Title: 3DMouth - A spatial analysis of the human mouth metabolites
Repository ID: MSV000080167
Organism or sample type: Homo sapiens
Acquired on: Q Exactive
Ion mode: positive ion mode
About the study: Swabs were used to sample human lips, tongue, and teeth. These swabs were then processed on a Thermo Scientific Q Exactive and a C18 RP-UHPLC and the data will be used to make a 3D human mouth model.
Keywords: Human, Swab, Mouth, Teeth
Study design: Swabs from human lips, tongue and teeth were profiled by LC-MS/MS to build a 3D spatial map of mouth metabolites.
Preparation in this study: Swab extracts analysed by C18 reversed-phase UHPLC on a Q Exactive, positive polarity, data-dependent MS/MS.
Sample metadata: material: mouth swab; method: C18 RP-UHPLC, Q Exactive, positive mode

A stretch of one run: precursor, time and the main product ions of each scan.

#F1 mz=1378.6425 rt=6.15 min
mz: 83.0497, 111.0443, 127.0754, 129.0547, 155.0702, 156.0736, 173.0808, 199.0965, 217.1069, 219.0763, 261.1330, 263.1024, 281.1129, 325.1392, 389.1807, 433.2066, 435.1754, 649.3064
RelativeIntensity: 7, 17, 4, 5, 100, 7, 24, 4, 29, 34, 6, 4, 4, 5, 5, 10, 4, 4

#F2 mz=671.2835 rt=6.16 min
mz: 83.0497, 89.0602, 101.0601, 103.0757, 111.0443, 129.0548, 155.0702, 156.0736, 173.0807, 200.2373, 201.1122, 208.1016, 217.1068, 219.0764, 319.1725, 433.2058, 493.2155, 671.2844
RelativeIntensity: 2, 2, 1, 5, 6, 2, 20, 2, 5, 3, 1, 2, 5, 1, 1, 2, 1, 100

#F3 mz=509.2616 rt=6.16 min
mz: 89.0602, 95.0165, 103.0757, 111.0456, 133.0860, 147.1015, 155.0703, 173.0812, 184.0734, 208.1017, 281.2479, 285.0093, 341.2750, 349.1882, 350.1916, 393.1783, 394.1815, 509.2621
RelativeIntensity: 3, 1, 8, 2, 2, 1, 5, 1, 7, 1, 2, 2, 2, 8, 2, 16, 6, 100

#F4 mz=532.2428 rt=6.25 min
mz: 83.0497, 89.0602, 95.0164, 100.0523, 103.0757, 111.0443, 113.0600, 127.0755, 129.0547, 133.0860, 147.1013, 155.0702, 156.0737, 173.0809, 208.1018, 217.1070, 285.0096, 316.1516
RelativeIntensity: 12, 10, 3, 3, 20, 18, 4, 7, 6, 5, 4, 100, 9, 15, 14, 9, 6, 11

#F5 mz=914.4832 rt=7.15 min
mz: 89.0602, 103.0757, 111.0443, 147.0471, 147.1015, 155.0701, 173.0807, 217.1067, 268.9777, 283.0301, 284.0303, 285.0092, 286.0098, 297.0457, 298.0462, 299.0424, 301.0408, 341.0721
RelativeIntensity: 9, 96, 7, 6, 19, 28, 8, 7, 5, 20, 5, 22, 5, 100, 28, 8, 6, 5

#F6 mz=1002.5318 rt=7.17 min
mz: 89.0602, 103.0757, 133.0860, 147.0472, 147.1015, 155.0701, 217.1065, 268.9784, 283.0301, 284.0311, 285.0092, 286.0099, 297.0457, 298.0461, 299.0433, 301.0409, 303.0192, 309.0453
RelativeIntensity: 10, 100, 5, 7, 21, 18, 5, 7, 25, 6, 28, 7, 97, 25, 7, 7, 7, 6

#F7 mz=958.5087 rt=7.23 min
mz: 89.0602, 103.0757, 133.0860, 147.0471, 147.1015, 155.0702, 217.1069, 268.9779, 283.0301, 284.0302, 285.0092, 286.0103, 297.0457, 298.0463, 299.0434, 301.0406, 303.0181, 341.0717
RelativeIntensity: 9, 97, 5, 6, 20, 17, 5, 6, 25, 7, 23, 6, 100, 28, 7, 8, 5, 5

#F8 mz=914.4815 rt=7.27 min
mz: 89.0602, 103.0757, 104.0790, 133.0859, 147.0471, 147.1015, 155.0702, 173.0807, 268.9780, 283.0302, 284.0302, 285.0095, 286.0096, 297.0458, 298.0464, 299.0434, 301.0408, 309.0449
RelativeIntensity: 8, 91, 4, 5, 6, 17, 15, 5, 6, 22, 6, 23, 5, 100, 27, 7, 5, 5

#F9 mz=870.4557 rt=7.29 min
mz: 83.0496, 89.0602, 103.0757, 111.0443, 133.0858, 147.1015, 155.0701, 156.0736, 173.0807, 208.1015, 217.1069, 283.0302, 284.0307, 285.0093, 297.0457, 298.0461, 389.1796, 433.2063
RelativeIntensity: 9, 14, 89, 25, 8, 18, 100, 8, 27, 9, 25, 21, 7, 18, 97, 28, 8, 10

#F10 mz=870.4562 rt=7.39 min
mz: 89.0602, 103.0758, 111.0444, 133.0860, 147.0470, 147.1016, 155.0702, 156.0737, 173.0808, 208.1017, 217.1069, 283.0303, 285.0095, 297.0458, 298.0463, 299.0429, 301.0407, 433.2066
RelativeIntensity: 11, 98, 16, 5, 5, 19, 68, 5, 16, 7, 18, 18, 18, 100, 26, 8, 6, 7

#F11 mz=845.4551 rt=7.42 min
mz: 83.0505, 87.0455, 89.0602, 91.0581, 95.0163, 103.0757, 104.0791, 111.0442, 133.0860, 147.0491, 147.1015, 155.0702, 173.0807, 217.1068, 219.0767, 281.2471, 282.2511, 845.4534
RelativeIntensity: 2, 3, 8, 2, 3, 43, 3, 5, 6, 3, 9, 18, 6, 5, 2, 10, 3, 100

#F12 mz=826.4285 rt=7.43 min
mz: 89.0602, 95.0163, 103.0757, 104.0790, 133.0858, 147.0472, 147.1015, 155.0701, 173.0808, 217.1068, 283.0299, 284.0302, 285.0095, 286.0100, 297.0457, 298.0462, 299.0423, 301.0400
RelativeIntensity: 11, 5, 100, 5, 6, 6, 21, 18, 5, 5, 17, 5, 14, 4, 98, 27, 8, 6

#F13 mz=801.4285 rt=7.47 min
mz: 87.0446, 91.0582, 95.0164, 103.0757, 104.0791, 111.0442, 133.0860, 147.0471, 147.1015, 149.0708, 155.0701, 173.0808, 217.1071, 219.0764, 281.2474, 282.2514, 359.0295, 801.4271
RelativeIntensity: 2, 1, 2, 32, 2, 2, 3, 2, 7, 1, 9, 3, 2, 1, 3, 1, 2, 100

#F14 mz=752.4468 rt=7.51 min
mz: 87.0446, 89.0602, 91.0578, 103.0757, 104.0790, 115.0755, 117.0912, 133.0859, 147.0471, 147.1015, 159.1015, 191.0731, 207.0866, 221.0840, 239.0947, 240.0955, 251.1125, 752.4452
RelativeIntensity: 5, 11, 4, 100, 5, 5, 4, 6, 11, 28, 4, 5, 5, 7, 31, 7, 4, 7

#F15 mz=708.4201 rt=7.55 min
mz: 87.0446, 89.0602, 103.0757, 104.0790, 115.0756, 117.0912, 133.0859, 147.0472, 147.1015, 159.1015, 181.0710, 191.0732, 207.0866, 221.0842, 239.0947, 240.0954, 251.1127, 708.4196
RelativeIntensity: 4, 10, 100, 5, 5, 4, 5, 12, 28, 5, 3, 5, 6, 5, 27, 6, 5, 8

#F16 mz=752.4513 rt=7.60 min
mz: 87.0446, 89.0602, 91.0579, 95.0163, 103.0757, 104.0790, 117.0912, 133.0859, 147.0471, 147.1015, 159.1014, 221.0841, 239.0948, 240.0954, 299.0615, 300.0622, 301.0592, 752.4460
RelativeIntensity: 5, 17, 4, 4, 100, 6, 4, 10, 8, 28, 4, 4, 23, 5, 30, 26, 17, 5

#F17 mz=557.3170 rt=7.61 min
mz: 87.0446, 89.0602, 95.0164, 103.0758, 104.0791, 115.0757, 133.0876, 147.0471, 147.1015, 167.0555, 181.0710, 191.0762, 207.0867
RelativeIntensity: 4, 9, 10, 100, 6, 4, 4, 17, 12, 5, 8, 5, 5

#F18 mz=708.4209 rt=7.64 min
mz: 89.0602, 91.0579, 103.0757, 104.0790, 115.0756, 133.0860, 147.0471, 147.1015, 191.0733, 207.0867, 221.0842, 239.0948, 240.0956, 251.1126, 299.0613, 300.0621, 301.0591, 708.4221
RelativeIntensity: 11, 4, 100, 5, 5, 7, 11, 26, 5, 4, 6, 26, 6, 4, 12, 10, 7, 7

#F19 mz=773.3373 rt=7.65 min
mz: 87.0447, 89.0602, 91.0579, 95.0164, 103.0758, 104.0792, 111.0444, 133.0859, 147.0472, 147.1015, 155.0702, 173.0809, 217.1072, 301.0589, 302.0595, 303.0570, 344.9759, 773.3409
RelativeIntensity: 2, 7, 3, 4, 42, 3, 3, 4, 4, 8, 10, 4, 3, 4, 5, 6, 3, 100

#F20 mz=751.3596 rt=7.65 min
mz: 87.0446, 89.0602, 103.0757, 104.0791, 117.0912, 121.0650, 133.0859, 147.0472, 147.1015, 155.0701, 193.0969, 239.0948, 281.0504, 283.0293, 299.0615, 300.0622, 301.0591, 315.1796
RelativeIntensity: 4, 20, 71, 3, 3, 3, 12, 4, 18, 5, 5, 14, 7, 6, 100, 28, 9, 5

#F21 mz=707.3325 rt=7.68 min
mz: 89.0602, 103.0757, 133.0860, 147.0471, 147.1015, 184.0733, 221.0842, 239.0948, 281.0504, 283.0294, 299.0615, 300.0620, 301.0595
RelativeIntensity: 15, 65, 9, 5, 16, 7, 4, 16, 6, 6, 100, 27, 9

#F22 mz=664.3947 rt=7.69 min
mz: 87.0446, 89.0602, 103.0757, 104.0790, 115.0756, 133.0859, 147.0471, 147.1015, 159.1016, 191.0731, 207.0866, 221.0841, 239.0947, 240.0953, 251.1125, 299.0615, 300.0622, 664.3939
RelativeIntensity: 4, 9, 100, 5, 4, 5, 11, 27, 4, 5, 7, 5, 22, 5, 6, 5, 4, 7

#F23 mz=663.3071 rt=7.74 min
mz: 89.0602, 91.0579, 103.0757, 133.0859, 147.0471, 147.1015, 184.0733, 221.0839, 239.0948, 281.0501, 283.0290, 299.0615, 300.0620, 301.0592
RelativeIntensity: 13, 4, 63, 7, 6, 16, 4, 3, 19, 6, 6, 100, 29, 11

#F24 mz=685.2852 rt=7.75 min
mz: 89.0603, 91.0580, 95.0164, 103.0758, 104.0790, 111.0442, 123.0920, 133.0861, 147.0472, 147.1016, 149.0705, 155.0702, 225.0427, 301.0592, 302.0598, 303.0569, 304.0576, 685.2886
RelativeIntensity: 6, 2, 3, 26, 1, 1, 1, 3, 3, 5, 1, 3, 2, 3, 4, 6, 2, 100

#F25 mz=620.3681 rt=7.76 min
mz: 89.0602, 103.0757, 104.0790, 115.0755, 133.0859, 147.0472, 147.1015, 159.1016, 181.0711, 191.0733, 207.0867, 239.0948, 240.0956, 251.1128, 299.0615, 300.0623, 301.0598, 620.3676
RelativeIntensity: 9, 100, 6, 4, 5, 11, 27, 4, 5, 4, 9, 22, 5, 9, 8, 7, 5, 6

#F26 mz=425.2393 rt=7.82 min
mz: 103.0758, 104.0791, 147.1016, 149.0447, 163.0605, 167.0556, 169.0347, 181.0710, 182.0748, 207.0868
RelativeIntensity: 100, 6, 13, 3, 7, 7, 3, 25, 4, 15

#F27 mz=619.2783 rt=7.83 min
mz: 89.0602, 91.0579, 95.0164, 103.0757, 133.0860, 147.0471, 147.1015, 221.0841, 239.0948, 281.0504, 283.0296, 299.0615, 300.0620, 301.0591, 309.2789
RelativeIntensity: 14, 6, 5, 56, 8, 6, 13, 4, 20, 6, 8, 100, 30, 11, 4

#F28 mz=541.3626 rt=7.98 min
mz: 89.0603, 91.0580, 95.0163, 103.0757, 104.0792, 129.0524, 133.0876, 147.0470, 147.1017, 155.0705, 225.0465, 283.2686, 309.2843, 409.3273, 427.3008, 453.3083, 541.3611
RelativeIntensity: 2, 1, 1, 9, 1, 1, 1, 1, 1, 1, 1, 1, 1, 1, 1, 1, 100

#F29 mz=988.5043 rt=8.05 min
mz: 89.0602, 91.0579, 95.0164, 103.0757, 104.0803, 107.0526, 133.0698, 133.0877, 147.0471, 147.1015, 155.0702, 285.0097, 309.2786, 359.0285, 371.0647, 372.0650, 373.0625, 383.0646
RelativeIntensity: 9, 12, 5, 100, 4, 9, 4, 5, 6, 18, 7, 8, 4, 10, 45, 16, 5, 4

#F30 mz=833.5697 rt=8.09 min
mz: 87.0446, 89.0602, 91.0578, 95.0162, 103.0757, 104.0790, 133.0859, 147.0472, 147.1015, 155.0701, 173.0807, 195.0501, 199.1331, 217.1068, 225.0430, 344.9750, 431.3239, 833.5591
RelativeIntensity: 2, 8, 3, 4, 57, 3, 5, 5, 11, 5, 2, 2, 2, 2, 2, 2, 2, 100

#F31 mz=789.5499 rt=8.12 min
mz: 87.0445, 89.0602, 91.0578, 95.0163, 103.0757, 104.0790, 117.0913, 133.0859, 147.0471, 147.1015, 155.0701, 199.1327, 225.0428, 309.2784, 344.9756
RelativeIntensity: 4, 15, 6, 7, 100, 6, 4, 10, 8, 19, 6, 3, 5, 3, 5

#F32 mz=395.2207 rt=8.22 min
mz: 116.9735, 116.9860, 158.9950, 173.0107, 174.9902, 177.0080, 189.0057, 191.0038, 191.0240, 203.0211, 313.1669, 331.1775, 332.1802, 333.1730, 349.1883, 350.1910, 351.1837, 367.1990
RelativeIntensity: 35, 21, 31, 59, 73, 48, 82, 21, 24, 26, 24, 100, 25, 30, 80, 21, 26, 29

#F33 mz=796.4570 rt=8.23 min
mz: 89.0602, 95.0164, 103.0757, 104.0791, 133.0859, 147.0472, 147.1015, 155.0701, 181.0709, 200.2372, 207.0868, 225.0426, 251.1124, 307.2630, 309.2787, 457.3433
RelativeIntensity: 10, 3, 100, 5, 7, 4, 24, 5, 5, 12, 5, 5, 3, 8, 4, 3

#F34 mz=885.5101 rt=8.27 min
mz: 87.0445, 89.0602, 91.0579, 95.0163, 103.0757, 104.0789, 117.0910, 133.0858, 147.0471, 147.1015, 155.0702, 225.0426, 299.0616, 309.2777, 359.0289, 473.1992, 885.5084
RelativeIntensity: 3, 10, 4, 5, 76, 4, 2, 6, 6, 16, 6, 5, 3, 3, 2, 9, 100

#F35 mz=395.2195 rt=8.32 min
mz: 103.0757, 116.9722, 145.0159, 158.9951, 173.0107, 174.9924, 177.0080, 187.0291, 189.0057, 203.0211, 313.1668, 331.1776, 332.1809, 333.1797, 349.1882, 350.1920, 351.1840, 367.1990
RelativeIntensity: 40, 38, 27, 29, 64, 79, 48, 26, 91, 28, 24, 100, 27, 30, 92, 23, 30, 36

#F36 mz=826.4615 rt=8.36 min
mz: 87.0445, 89.0602, 91.0579, 95.0163, 103.0757, 104.0790, 115.0756, 117.0912, 133.0859, 147.0471, 147.1015, 191.0734, 225.0427, 226.0430, 227.0218, 237.0789, 309.2782, 826.4634
RelativeIntensity: 5, 11, 5, 5, 100, 5, 4, 4, 7, 9, 26, 4, 26, 5, 5, 5, 4, 4

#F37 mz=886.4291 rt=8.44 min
mz: 87.0445, 89.0602, 91.0578, 103.0757, 104.0789, 117.0911, 133.0859, 147.1014, 268.9780, 285.0093, 286.0096, 303.0198, 309.2784, 355.0695, 356.0702, 357.0680, 373.0800, 374.0805
RelativeIntensity: 4, 16, 47, 82, 4, 4, 9, 21, 12, 52, 13, 10, 5, 100, 37, 13, 16, 6

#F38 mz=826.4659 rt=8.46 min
mz: 87.0445, 89.0602, 91.0578, 95.0163, 103.0757, 104.0790, 115.0755, 117.0912, 133.0859, 147.0471, 147.1015, 225.0427, 226.0430, 227.0214, 237.0789, 309.2784, 355.0690, 826.4637
RelativeIntensity: 4, 13, 10, 5, 100, 5, 4, 4, 7, 10, 26, 29, 6, 5, 5, 7, 4, 4

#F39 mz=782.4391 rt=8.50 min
mz: 87.0446, 89.0602, 91.0578, 95.0163, 103.0757, 104.0790, 115.0755, 117.0912, 133.0860, 147.0472, 147.1015, 159.1015, 191.0734, 225.0428, 226.0429, 227.0217, 237.0788, 782.4396
RelativeIntensity: 4, 9, 6, 4, 100, 4, 4, 3, 6, 11, 27, 4, 5, 26, 5, 4, 6, 4

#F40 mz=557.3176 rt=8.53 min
mz: 81.0705, 87.0454, 89.0602, 91.0582, 95.0163, 95.0861, 103.0757, 104.0791, 109.1016, 133.0861, 147.0471, 147.1015, 167.0552, 181.0710, 199.1327, 299.0615, 300.0619, 311.2929
RelativeIntensity: 4, 5, 14, 4, 12, 4, 100, 4, 4, 7, 17, 13, 5, 6, 11, 20, 4, 5

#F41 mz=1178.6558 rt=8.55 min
mz: 87.0447, 89.0602, 103.0757, 104.0802, 147.0471, 147.1015, 181.0710, 191.0733, 207.0868, 225.0425, 237.0789, 251.1126, 299.0615
RelativeIntensity: 3, 5, 100, 4, 7, 26, 4, 3, 5, 4, 5, 4, 11

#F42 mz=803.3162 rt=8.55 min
mz: 87.0446, 89.0602, 91.0579, 95.0163, 103.0757, 104.0790, 133.0860, 145.0700, 147.0470, 147.1014, 155.0700, 200.2376, 225.0428, 299.0622, 358.0747, 359.0732, 418.9939
RelativeIntensity: 3, 12, 9, 9, 100, 6, 6, 3, 10, 21, 5, 3, 4, 3, 3, 5, 6

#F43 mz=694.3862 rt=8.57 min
mz: 89.0602, 91.0579, 103.0757, 104.0791, 115.0756, 147.0472, 147.1015, 159.1016, 191.0732, 207.0866, 225.0428, 226.0431, 227.0221, 237.0789, 249.0792, 251.1126, 255.0896, 694.3865
RelativeIntensity: 6, 3, 100, 5, 4, 10, 27, 4, 4, 5, 23, 4, 4, 11, 3, 4, 5, 4

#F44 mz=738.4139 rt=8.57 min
mz: 87.0445, 89.0602, 91.0578, 95.0163, 103.0757, 104.0790, 115.0756, 133.0859, 147.0472, 147.1015, 159.1016, 191.0732, 225.0427, 226.0432, 227.0221, 237.0790, 255.0896, 738.4106
RelativeIntensity: 3, 8, 7, 4, 100, 4, 4, 5, 11, 24, 3, 5, 25, 5, 5, 8, 4, 4

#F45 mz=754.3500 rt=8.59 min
mz: 89.0602, 91.0578, 103.0757, 133.0859, 147.1015, 268.9779, 285.0094, 286.0096, 287.0074, 303.0198, 309.2784, 310.2818, 355.0696, 356.0701, 357.0678, 373.0800, 374.0809, 754.3521
RelativeIntensity: 10, 43, 55, 7, 15, 9, 45, 12, 4, 8, 25, 6, 100, 39, 14, 16, 6, 3

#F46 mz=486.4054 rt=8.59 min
mz: 75.1003, 81.0711, 83.0867, 89.0610, 95.0173, 100.0761, 103.0757, 133.0874, 147.0491, 147.1035, 149.0730, 175.0524, 225.0464, 307.2627, 405.3195, 413.3172, 486.4051
RelativeIntensity: 29, 1, 1, 2, 3, 17, 12, 1, 4, 2, 3, 2, 3, 5, 2, 3, 100

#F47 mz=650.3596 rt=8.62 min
mz: 89.0602, 91.0578, 103.0757, 104.0790, 115.0756, 147.0472, 147.1015, 159.1015, 181.0710, 191.0732, 207.0866, 225.0428, 226.0435, 237.0790, 238.0798, 251.1125, 255.0897, 281.1051
RelativeIntensity: 4, 4, 100, 5, 3, 5, 25, 3, 4, 3, 7, 18, 4, 13, 3, 4, 6, 5

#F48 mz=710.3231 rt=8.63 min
mz: 89.0601, 91.0578, 103.0757, 133.0858, 147.1014, 268.9778, 285.0092, 286.0095, 287.0078, 303.0197, 309.2783, 310.2816, 355.0695, 356.0699, 357.0677, 373.0800, 374.0808
RelativeIntensity: 10, 49, 57, 6, 14, 10, 50, 13, 4, 8, 41, 8, 100, 39, 14, 16, 6

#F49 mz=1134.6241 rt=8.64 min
mz: 89.0602, 95.0163, 103.0757, 104.0802, 147.0473, 147.1015, 167.0554, 181.0737, 207.0865, 225.0425, 237.0829, 251.1167, 299.0612
RelativeIntensity: 5, 4, 100, 4, 7, 25, 3, 5, 5, 4, 6, 3, 10

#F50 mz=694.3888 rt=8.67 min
mz: 89.0602, 91.0578, 95.0164, 103.0757, 104.0790, 133.0859, 147.0470, 147.1015, 225.0427, 226.0429, 227.0249, 237.0829, 285.0094, 309.2784, 310.2819, 355.0695, 356.0699, 357.0676
RelativeIntensity: 9, 14, 5, 100, 6, 5, 9, 24, 28, 6, 5, 7, 6, 20, 8, 6, 5, 5

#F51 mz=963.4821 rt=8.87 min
mz: 87.0446, 89.0602, 91.0580, 95.0164, 103.0758, 104.0792, 117.0908, 133.0862, 147.0471, 147.1015, 155.0703, 195.0500, 225.0431, 270.3156, 299.0625, 963.4808
RelativeIntensity: 4, 11, 4, 7, 100, 6, 3, 5, 8, 21, 5, 3, 5, 9, 4, 54

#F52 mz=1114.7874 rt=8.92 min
mz: 81.0704, 83.0860, 89.0602, 95.0860, 103.0757, 109.1015, 199.1328, 200.1362, 309.2785, 310.2819
RelativeIntensity: 4, 4, 4, 5, 8, 12, 100, 11, 77, 16

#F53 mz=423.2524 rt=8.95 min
mz: 103.0758, 116.9721, 116.9846, 145.0157, 158.9950, 173.0107, 174.9902, 177.0079, 185.0110, 187.0289, 189.0056, 191.0239, 203.0210, 341.1984, 359.2088, 360.2123, 361.2043, 377.2197
RelativeIntensity: 22, 31, 23, 24, 28, 55, 75, 42, 24, 22, 86, 23, 32, 31, 100, 29, 31, 73

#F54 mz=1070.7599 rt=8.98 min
mz: 81.0704, 83.0860, 89.0602, 95.0859, 103.0757, 109.1014, 199.1328, 200.1361, 309.2784, 310.2818
RelativeIntensity: 4, 3, 5, 4, 9, 12, 100, 12, 79, 17

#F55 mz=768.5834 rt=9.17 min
mz: 87.0446, 89.0602, 103.0757, 104.0790, 117.0912, 133.0860, 147.1015
RelativeIntensity: 4, 11, 100, 6, 6, 6, 34

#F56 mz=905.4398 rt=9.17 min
mz: 87.0446, 89.0602, 91.0579, 95.0162, 103.0757, 104.0791, 133.0860, 147.0470, 147.1015, 155.0709, 225.0428, 270.3147, 299.0618, 447.3451, 905.4415
RelativeIntensity: 5, 13, 5, 6, 100, 7, 7, 7, 22, 3, 5, 5, 3, 3, 75

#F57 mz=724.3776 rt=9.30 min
mz: 89.0602, 91.0579, 103.0757, 104.0789, 115.0755, 147.0472, 147.1015, 167.0554, 207.0866, 225.0428, 237.0790, 299.0613, 300.0617, 311.0973
RelativeIntensity: 5, 3, 100, 5, 3, 4, 25, 10, 5, 5, 7, 10, 3, 5

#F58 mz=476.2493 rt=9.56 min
mz: 95.0869, 111.0453, 155.0702, 156.0752, 173.0833, 200.2372, 201.2431, 217.1101, 389.1884, 390.1339, 433.2063, 434.2114, 435.2153, 447.1469
RelativeIntensity: 3, 6, 96, 6, 25, 85, 17, 17, 15, 3, 100, 26, 5, 3

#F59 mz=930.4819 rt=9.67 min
mz: 87.0446, 89.0602, 91.0579, 95.0163, 103.0757, 104.0791, 117.0926, 133.0861, 147.0470, 147.1015, 167.0554, 191.0762, 195.0533, 225.0428, 237.0831, 239.0949, 270.3153, 299.0613
RelativeIntensity: 4, 9, 6, 5, 100, 5, 4, 5, 10, 23, 6, 4, 3, 4, 4, 12, 3, 10

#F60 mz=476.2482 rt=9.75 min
mz: 83.0504, 98.9846, 111.0456, 116.1447, 155.0701, 156.0754, 173.0834, 200.2372, 201.2435, 217.1071, 384.1266, 389.1877, 433.2071, 434.2112
RelativeIntensity: 4, 42, 17, 4, 81, 6, 20, 100, 18, 26, 3, 12, 77, 20
